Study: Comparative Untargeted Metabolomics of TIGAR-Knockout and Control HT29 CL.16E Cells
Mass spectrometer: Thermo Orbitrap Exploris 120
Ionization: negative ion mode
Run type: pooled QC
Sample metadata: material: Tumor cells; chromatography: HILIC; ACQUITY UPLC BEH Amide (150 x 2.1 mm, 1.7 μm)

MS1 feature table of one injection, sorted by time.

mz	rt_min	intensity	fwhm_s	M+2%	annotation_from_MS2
851.2880	5.67	9.8e5	2	20
579.0268	5.68	2.3e8	3	5
582.1175	5.68	8.4e6	3	11
836.1289	5.68	6.3e6	2	7
402.9943	5.68	6.3e6	2	2
839.2202	5.68	1.5e6	2	15
601.0094	5.68	1.3e6	2	-
780.2245	5.68	1.2e6	2	-
442.1244	5.68	1.2e6	2	-
934.1064	5.68	1.0e6	2	-
682.2489	5.68	9.6e5	2	-
858.1090	5.68	8.1e5	2	-
425.1453	5.68	4.7e6	3	4
394.9781	5.72	2.0e6	2	3
414.8455	5.75	1.1e6	6	3
426.0217	5.78	2.1e7	5	3
422.0872	5.78	2.2e6	3	3
576.0274	5.78	1.2e6	4	-
558.0169	5.78	9.0e5	4	5
581.1341	5.80	1.4e6	6	11
519.0521	5.83	1.2e6	2	4
398.9551	5.83	8.7e5	3	3
609.0815	5.83	3.0e6	15	-
606.0744	5.83	1.2e6	4	-
577.0113	5.85	1.7e6	4	-
595.0213	5.85	9.0e5	8	6
513.1225	5.86	1.1e6	3	4
439.0856	5.86	8.2e5	6	-
393.0101	5.87	4.5e6	3	3
415.1452	5.87	1.8e6	3	4
402.9944	5.88	2.6e7	3	3
643.1166	5.89	8.8e5	3	15
480.9719	5.89	8.2e5	3	3
535.0844	5.93	7.7e5	4	-
620.0197	5.94	2.7e6	2	4
840.0442	5.94	1.7e6	3	8
742.0680	5.95	1.2e7	3	6
480.9819	5.95	1.6e6	3	4	TTP, C10H17N2O14P3 [M-H]-
502.9506	5.96	8.5e5	3	17
667.0642	5.98	2.4e7	3	55
671.0568	5.98	2.4e6	3	31
765.0410	5.98	1.9e6	4	58
731.1033	5.98	1.4e6	5	14
611.1445	5.99	1.9e8	3	12
633.1264	5.99	7.0e6	4	12
709.1211	5.99	3.4e6	4	14
649.1005	5.99	1.4e6	4	34
402.0104	6.02	1.9e6	3	3	Cytidine 5'-diphosphate, C9H15N3O11P2 [M-H]-
569.5512	6.04	1.4e6	3	-
723.9110	6.05	1.2e6	3	18
647.9165	6.05	9.9e5	3	-
530.9591	6.05	8.3e5	4	-
505.9882	6.06	5.9e7	4	4
625.9342	6.06	7.9e6	3	17
570.9634	6.06	7.2e6	3	17
549.9394	6.06	2.0e6	3	19
576.9459	6.06	1.6e6	3	-
781.4554	6.06	1.6e6	3	-
410.9133	6.06	1.6e6	4	15
1034.9530	6.06	1.5e6	3	27
565.9550	6.06	8.4e5	3	-
527.9575	6.06	5.0e7	4	15
545.9680	6.06	6.3e6	4	16
516.9729	6.06	5.4e6	3	-
528.4584	6.06	3.3e6	3	4
573.9632	6.06	1.4e6	4	23
466.0017	6.06	1.3e6	4	15
558.9104	6.06	1.0e6	3	8
543.9351	6.06	9.7e5	3	-
792.4409	6.06	9.4e5	3	-
392.9027	6.07	6.7e6	5	13
426.0215	6.07	5.9e6	5	3
447.9907	6.07	8.3e5	4	12
809.0002	6.08	2.3e6	3	20
619.4904	6.08	9.2e5	2	-
711.0235	6.09	2.1e7	3	20
689.0540	6.09	8.4e6	3	5
992.0663	6.09	1.4e6	3	22
894.0892	6.09	8.5e6	3	25
872.1196	6.09	4.6e6	3	8
710.1551	6.10	7.9e5	2	-
548.1905	6.11	1.1e7	4	5
731.2564	6.11	9.3e6	4	6
445.0906	6.11	5.0e6	4	3
646.1673	6.11	4.2e6	5	4
914.3220	6.11	3.9e6	3	8
591.1965	6.11	2.8e6	4	4
774.2621	6.11	1.9e6	4	7
1012.2990	6.11	1.7e6	5	9
644.1785	6.11	1.1e6	5	-
827.2441	6.11	9.0e5	4	-
489.1170	6.11	8.9e5	4	-
957.3275	6.11	8.2e5	4	12
628.1568	6.11	8.2e5	4	-
829.2332	6.12	2.8e6	5	7
463.1011	6.12	8.1e5	5	-
678.0118	6.19	1.0e6	3	22
494.9459	6.20	2.8e6	4	16
871.0624	6.20	1.1e6	2	25
472.9766	6.20	3.2e6	3	4
521.9827	6.20	8.6e5	5	-
687.9962	6.21	5.4e6	3	19
522.9409	6.21	2.7e6	3	11
402.9943	6.21	2.6e6	3	3
666.0270	6.21	2.5e6	3	5
547.9365	6.21	1.5e6	4	-
785.9731	6.21	1.1e6	3	19
482.9609	6.21	3.5e7	3	4
504.9301	6.21	1.9e7	3	16
392.9027	6.21	3.2e6	4	13
493.9457	6.21	1.5e6	3	-
505.4312	6.21	8.8e5	2	-
602.9074	6.22	2.2e6	4	17
542.9275	6.22	1.6e6	3	3
526.9123	6.22	9.8e5	4	17
502.9885	6.23	2.1e6	4	-
542.9684	6.23	1.8e6	4	19
503.9725	6.24	2.4e6	4	-
525.9410	6.24	2.3e6	5	-
524.9583	6.24	1.5e6	5	-
520.9990	6.24	1.0e6	5	-
609.0816	6.26	1.1e6	18	-
479.9615	6.34	1.1e6	4	-
501.9306	6.34	9.6e5	5	-
519.9413	6.34	9.4e5	4	15
502.9146	6.34	8.0e5	4	-
480.9455	6.35	1.1e6	4	-
481.9772	6.37	2.2e6	3	3
503.9466	6.37	1.3e6	3	9
605.1943	6.72	9.7e5	5	7
430.7392	7.24	7.7e6	7	46
512.6852	7.24	6.5e6	7	-
514.6830	7.24	3.3e6	7	-
568.6517	7.24	2.6e6	7	57
650.5968	7.24	1.9e6	7	69
612.6411	7.24	1.5e6	7	62
455.7345	7.26	1.9e6	7	-
511.7011	7.26	1.2e6	7	-
593.6468	7.26	7.8e5	7	-
457.7326	7.26	7.8e5	7	-
398.7914	7.50	9.8e5	4	30
464.7634	7.51	1.1e6	4	29
504.7558	7.52	8.3e5	4	34
570.7278	7.53	8.0e5	5	27
448.7893	7.54	2.3e6	5	21
488.7819	7.54	1.7e6	5	24
554.7538	7.55	1.4e6	5	21
660.7180	7.55	1.1e6	5	-
594.7464	7.55	9.8e5	5	-
391.8391	7.55	9.5e5	5	18
431.8312	7.55	9.3e5	5	-
432.8153	7.57	4.5e6	6	14
472.8078	7.57	3.0e6	6	16
424.8282	7.57	9.9e5	5	-
538.7797	7.58	2.6e6	6	-
872.6460	7.58	1.0e6	5	25
644.7439	7.58	2.2e6	6	14
578.7724	7.58	1.9e6	6	-
684.7364	7.59	8.8e5	6	39
978.6102	7.59	8.3e5	5	30
415.8572	7.60	1.6e6	9	-
416.8412	7.60	1.1e7	8	7
456.8338	7.60	6.7e6	9	-
856.6720	7.60	2.0e6	6	19
962.6361	7.60	1.6e6	5	-
750.7079	7.60	1.4e6	6	-
656.7533	7.60	9.2e5	5	-
709.7342	7.60	8.3e5	5	-
636.7571	7.60	8.2e5	5	-
481.8290	7.62	1.1e6	10	-
522.8056	7.63	5.0e6	10	7
562.7983	7.63	4.1e6	9	-
734.7338	7.63	3.0e6	10	-
648.7663	7.63	1.2e6	6	-
754.7296	7.63	1.2e6	6	8
787.7154	7.63	9.3e5	5	-
628.7699	7.64	5.1e6	9	8
840.6979	7.64	4.3e6	12	-
946.6620	7.64	3.1e6	12	-
408.8542	7.64	3.0e6	11	-
668.7625	7.64	1.6e6	12	-
681.7517	7.64	1.2e6	6	-
807.7121	7.64	7.7e5	7	-
701.7481	7.64	1.0e6	7	-
461.8363	7.65	8.8e5	9	-
567.8012	7.65	1.4e6	15	-
880.6897	7.65	1.2e6	12	-
673.7647	7.66	2.5e6	18	-
587.7964	7.66	1.5e6	14	-
986.6542	7.66	1.2e6	13	-
774.7260	7.67	1.2e6	11	-
424.8783	7.68	1.2e6	1	-
521.8217	7.68	8.3e5	10	-
693.7607	7.69	2.5e6	18	-
620.7828	7.70	2.2e6	19	-
885.6919	7.71	1.2e6	17	-
674.7680	7.72	8.4e5	12	-
726.7465	7.72	2.4e6	18	-
905.6894	7.73	1.4e6	17	-
640.7793	7.74	2.9e6	14	-
